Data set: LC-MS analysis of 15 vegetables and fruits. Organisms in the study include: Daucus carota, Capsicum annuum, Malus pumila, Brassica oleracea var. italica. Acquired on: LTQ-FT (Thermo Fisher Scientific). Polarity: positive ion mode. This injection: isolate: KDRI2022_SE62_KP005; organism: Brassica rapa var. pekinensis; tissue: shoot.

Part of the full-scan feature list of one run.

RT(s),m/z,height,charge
1766,1246.369,1.2e5,-
1766,614.739,1.1e5,-
1766,748.640,8.1e4,-
1766,612.643,7.5e4,-
1768,541.150,9.7e5,1
1768,795.217,3.2e5,1
1768,677.021,1.3e5,-
1768,556.362,6.7e4,-
1770,296.115,6.4e4,-
1773,535.189,6.7e4,-
1775,630.140,2.3e5,1
1781,389.238,9.6e4,-
1781,444.244,8.7e4,1
1786,385.104,1.3e5,1
1786,482.089,7.9e4,-
1794,384.114,1.8e5,-
1814,429.132,6.3e4,1
1819,555.229,8.6e4,1
1830,220.118,2.3e5,1
1830,385.106,1.9e5,1
1830,482.089,9.8e4,1
1839,354.078,5.6e5,1
1839,746.233,7.4e4,1
1842,474.117,6.6e4,1
1850,665.720,1.2e5,-
1850,665.317,7.3e4,-
1867,471.196,1.1e5,-
1872,472.199,1.4e5,1
1893,546.276,3.1e5,1
1900,616.305,9.9e4,2
1908,771.386,6.4e4,-
1917,564.783,1.4e5,2
1922,308.116,7.9e5,1
1922,405.099,5.0e5,1
1922,695.181,4.0e5,1
1922,388.072,1.8e5,1
1922,789.206,9.4e4,1
1922,792.163,7.0e4,1
1922,712.207,6.7e4,1
1935,773.212,2.3e5,1
1935,386.155,8.5e4,-
1944,411.139,1.1e5,1
1949,407.084,1.0e5,-
1953,429.105,7.9e4,1
1953,446.132,7.2e4,-
1958,532.159,7.2e4,1
1967,588.953,1.0e5,3
1967,803.222,7.5e4,1
1972,773.212,2.2e5,1
1972,422.165,1.1e5,1
1976,298.096,6.5e5,1
1985,448.193,8.8e5,1
1985,700.243,8.4e4,-
1991,782.385,1.2e5,-
1991,413.141,7.3e4,-
1991,782.135,7.3e4,2
2010,355.102,7.3e5,1
2015,730.683,1.3e5,-
2015,876.618,1.2e5,-
2015,730.516,1.1e5,3
2015,876.819,1.1e5,-
2015,876.417,1.0e5,-
2015,731.018,8.2e4,-
2031,1127.305,1.1e5,-
2035,652.306,1.1e5,-
2044,527.317,9.1e4,-
2048,205.097,3.1e6,1
2048,409.186,1.1e6,1
2048,188.070,4.8e5,1
2048,246.123,2.2e5,1
2048,673.217,1.0e5,-
2048,677.022,6.9e4,-
2048,614.738,6.7e4,-
2053,569.269,7.8e5,1
2058,593.196,1.1e6,1
2058,623.206,1.9e5,1
2058,499.134,1.7e5,1
2063,1097.296,1.2e5,-
2063,678.838,8.2e4,2
2063,851.375,7.9e4,-
2070,406.134,1.8e5,1
2070,647.287,1.6e5,1
2070,389.107,1.6e5,1
2070,764.881,7.7e4,2
2075,381.213,2.4e5,1
2079,515.132,3.2e5,1
2084,873.415,1.0e5,1
2090,457.265,1.6e5,1
2090,368.227,1.2e5,1
2090,965.253,1.1e5,1
2095,627.155,1.8e5,1
2095,396.259,7.0e4,1
2095,754.709,6.5e4,-
2099,844.215,2.3e5,-
2099,844.415,2.0e5,-
2099,703.681,1.5e5,-
2099,844.615,1.4e5,-
2104,844.014,2.1e5,-
2104,703.513,1.3e5,-
2108,692.346,6.7e5,-
2108,692.546,6.2e5,-
2108,865.181,5.0e5,2
2108,692.747,4.5e5,-
2108,692.146,3.7e5,-
2108,864.931,3.0e5,2
2108,692.948,2.3e5,-
2108,977.446,1.7e5,-
2108,935.247,9.4e4,1
2108,483.121,7.1e4,1
2120,385.244,9.0e4,1
2127,369.111,1.1e6,1
2127,466.094,4.3e5,1
2127,817.171,2.5e5,1
2127,449.068,1.7e5,1
2127,319.151,1.1e5,1
2131,1141.323,4.1e5,1
2131,304.129,2.5e5,1
2134,995.267,6.3e4,1
2142,566.207,2.4e5,1
2146,456.281,1.4e5,1
2146,916.067,7.4e4,2
2146,915.901,6.3e4,3
2157,702.296,1.5e5,1
2157,295.128,7.9e4,1
2160,1111.313,3.9e5,1
2160,367.168,2.4e5,1
2160,876.258,2.4e5,1
2160,501.159,1.1e5,1
2164,434.201,1.1e5,1
2164,399.164,1.0e5,1
2179,531.170,1.1e5,1
2196,611.160,4.2e5,1
2196,701.334,7.7e4,-
2200,979.270,5.6e5,1
2204,434.129,8.6e4,1
2210,310.147,6.1e5,1
2215,527.126,6.7e4,-
2220,339.107,7.6e5,1
2220,572.292,3.9e5,1
2220,355.102,1.1e5,1
2226,641.170,6.3e5,1
2230,949.260,2.9e5,1
2234,952.245,1.3e5,-
2234,952.567,9.2e4,-
2234,428.176,8.4e4,1
2253,876.257,3.2e5,1
2253,533.260,6.2e4,1
2267,356.119,9.4e5,1
2267,453.102,4.0e5,1
2267,436.076,1.6e5,1
2267,791.188,1.4e5,1
2267,846.247,7.3e4,1
2270,779.184,1.0e5,1
2276,826.467,9.7e4,1
2281,344.116,4.0e5,1
2281,441.099,2.3e5,1
2281,613.126,2.2e5,1
2281,795.061,1.3e5,-
2286,423.179,2.2e5,1
2286,468.237,7.1e4,1
2290,503.249,1.1e6,1
2290,470.104,9.6e4,-
2298,369.117,4.4e5,1
2312,399.121,5.1e6,1
2312,877.192,3.0e6,1
2312,496.105,9.3e5,1
2312,479.079,7.5e5,1
2312,974.176,4.5e5,1
2312,237.069,3.4e5,1
2312,957.151,2.8e5,1
2312,558.191,9.7e4,1
2312,517.034,8.2e4,-
2312,638.147,7.0e4,1
2312,319.144,6.5e4,1
2314,890.423,2.3e5,2
2314,875.175,6.5e4,1
2322,835.314,8.1e4,-
2322,932.301,7.7e4,-
2325,482.259,8.2e4,1
2329,538.191,4.0e5,1
2329,454.228,2.6e5,1
2329,531.831,1.1e5,2
2341,517.265,3.6e5,1
2341,963.797,2.4e5,3
2341,898.966,6.3e4,-
2346,556.105,4.6e5,1
2346,570.218,8.5e4,1
2352,663.212,5.3e5,1
2352,904.307,1.4e5,-
2352,373.128,1.0e5,1
2355,225.076,4.1e5,1
2355,404.155,3.9e5,1
2358,790.275,2.3e5,1
2358,617.305,1.1e5,1
2361,387.201,1.6e6,1
2361,432.259,3.4e5,1
2361,225.148,1.4e5,1
2361,549.254,1.3e5,1
2364,404.227,5.9e5,1
2364,773.394,3.0e5,1
2364,693.223,1.6e5,1
2364,790.417,1.2e5,-
2364,425.157,1.2e5,1
2364,207.138,1.0e5,1
2381,1097.532,1.2e5,-
2381,1097.866,1.1e5,-
2390,627.155,7.6e4,-
2412,611.160,1.6e5,1
2423,247.107,6.7e4,-
2429,876.257,4.4e5,1
2429,421.120,1.0e5,1
2438,474.150,1.2e5,1
2438,846.247,1.1e5,1
2438,857.269,6.6e4,1
2443,533.260,1.6e5,1
2447,339.107,9.7e4,1
2458,637.391,6.8e4,1
2462,436.123,6.4e4,-
2479,423.136,1.3e5,1
2498,772.265,7.7e4,1
2509,542.259,6.5e4,1
2512,475.180,9.1e4,1
2512,654.259,7.7e4,1
2512,369.117,7.4e4,1
2519,611.160,1.6e5,1
2523,540.243,1.3e5,1
2542,399.121,6.6e5,1
2542,496.105,2.0e5,1
2542,479.078,1.3e5,1
2542,765.449,6.7e4,-
2551,490.264,6.8e4,1
2560,411.139,2.0e5,1
2560,364.196,1.4e5,1
2565,333.167,1.2e5,1
2568,512.205,2.6e5,1
2568,737.228,1.8e5,1
2568,1347.382,1.5e5,1
2572,369.118,1.3e5,1
2577,575.196,9.6e4,1
2585,529.297,2.6e5,1
2585,869.270,1.2e5,1
2590,336.191,7.2e4,-
2594,438.150,1.6e5,1
2594,421.124,1.2e5,1
2594,459.080,9.7e4,1
2594,394.197,8.4e4,-
2594,404.155,6.5e4,1
2599,473.201,3.0e5,1
2599,992.301,6.9e4,1
2602,707.217,1.5e5,1
2602,1317.372,1.0e5,1
2602,490.228,6.8e4,1
2605,718.273,1.5e5,1
2605,503.190,7.9e4,1
2655,517.154,4.4e5,1
2655,758.249,2.2e5,1
2655,435.136,2.0e5,1
2658,373.127,6.5e4,-
2658,552.207,6.2e4,1
2681,451.180,6.7e4,1
2689,473.201,1.4e5,1
2689,729.275,9.3e4,1
2738,697.233,3.1e5,1
2738,938.327,8.6e4,1
2738,729.274,7.2e4,1
2746,524.176,8.2e4,1
2746,373.128,7.7e4,1
2760,275.139,7.8e4,1
2768,531.170,6.2e4,1
2790,436.217,3.1e5,1
2792,457.146,1.9e5,1
2792,441.172,9.2e4,1
2798,433.170,1.3e5,1
2798,450.197,1.0e5,1
2798,415.159,7.8e4,1
2801,781.254,1.0e5,1
2812,869.269,1.1e5,1
2829,371.206,2.2e5,1
2833,388.233,1.0e5,1
2833,416.264,6.7e4,-
2837,483.140,1.1e5,1
2840,1061.336,5.1e5,1
2840,793.194,1.0e5,1
2843,531.170,7.7e6,1
2843,772.265,1.4e6,1
2843,1285.405,2.2e5,1
2843,369.118,2.2e5,1
2843,351.107,1.0e5,1
2843,777.221,6.4e4,1
2846,1112.345,1.7e5,1
2852,341.086,6.1e5,1
2852,225.076,4.4e5,1
2852,207.065,2.6e5,1
2852,681.165,2.3e5,1
2852,665.134,7.0e4,-
2852,735.084,6.2e4,1
2855,698.191,6.1e5,1
2855,719.120,9.3e4,1
2855,647.122,8.8e4,1
2859,388.160,2.9e5,1
2859,358.113,1.7e5,1
2859,703.146,7.0e4,-
2867,457.170,7.2e4,1
2867,492.207,6.7e4,-
2867,668.181,6.3e4,1
2870,475.180,2.1e5,1
2870,311.076,1.1e5,1
2878,501.159,2.2e6,1
2878,742.254,8.8e5,1
2878,763.184,9.9e4,1
2878,747.209,7.6e4,1
2878,727.244,6.4e4,1
2885,717.408,1.0e5,2
2894,723.212,6.6e5,1
2894,964.305,1.3e5,1
2906,693.202,6.7e4,1
2919,850.294,8.6e4,1
2919,737.228,6.5e4,1
2928,772.265,9.9e4,-
2932,366.212,7.1e4,-
2952,225.076,6.2e4,1
2955,289.154,9.1e4,1
2961,903.290,1.2e5,1
2986,457.290,1.9e5,1
3000,323.139,8.6e4,1
3018,457.206,2.0e6,1
3018,474.233,4.1e5,1
3018,495.162,1.6e5,1
3018,930.433,9.2e4,1
3018,913.406,8.7e4,1
3018,479.188,8.6e4,1
3018,935.387,8.4e4,1
3018,951.360,7.8e4,1
3018,502.263,7.6e4,1
3018,439.196,7.2e4,1
3056,879.328,8.3e4,1
3056,414.230,6.2e4,-
3072,737.228,6.2e6,1
3072,978.323,6.2e5,1
3089,619.275,7.0e5,1
3107,707.217,2.7e6,1
3107,948.312,4.4e5,1
3111,737.228,4.1e5,1
3111,807.345,1.4e5,1
3116,369.117,9.8e4,1
3134,467.111,1.5e5,1
3139,768.391,1.7e5,1
3147,707.217,1.8e5,1
3147,677.207,7.2e4,1
3170,737.228,6.6e4,1
3210,893.342,2.2e5,1
3210,207.159,8.5e4,1
3213,905.306,6.7e4,1
3225,711.369,8.8e4,1
3225,523.253,8.1e4,1
3246,737.228,2.3e5,1
3246,671.270,6.3e4,1
3252,541.264,3.2e5,1
3273,707.216,1.2e5,1
3289,541.263,5.8e5,1
3301,525.268,8.7e4,1
3303,600.293,7.5e4,1
3315,747.285,9.0e4,1
3331,737.228,8.5e4,1
3350,633.291,3.6e5,1
3365,296.149,1.3e5,1
3374,631.275,6.2e4,1
3396,617.259,7.9e4,1
3432,717.275,1.4e6,1
3581,383.151,9.0e4,1
3586,346.258,8.3e5,1
3586,311.221,7.4e5,1
3586,293.211,5.8e5,1
3586,679.438,5.4e5,1
3586,711.375,5.2e5,1
3586,657.456,4.5e5,1
3586,695.407,3.8e5,1
3586,367.188,2.8e5,1
3586,351.214,2.8e5,1
3586,275.200,2.5e5,1
3586,621.436,2.2e5,1
3586,674.483,2.0e5,1
3586,710.369,1.5e5,-
3586,1023.630,1.5e5,1
3586,213.148,1.4e5,1
3586,603.425,1.4e5,1
3586,639.446,1.4e5,1
3586,505.351,1.1e5,1
3586,681.407,9.9e4,1
3586,352.248,8.7e4,1
3586,701.422,7.2e4,1
3603,420.222,2.3e5,1
3603,441.151,9.1e4,1
3603,943.284,7.2e4,1
3628,731.292,1.5e5,1
3639,434.201,1.5e5,1
3670,731.291,1.7e6,1
3670,769.247,2.3e5,1
3670,748.318,1.7e5,1
3670,753.273,1.6e5,1
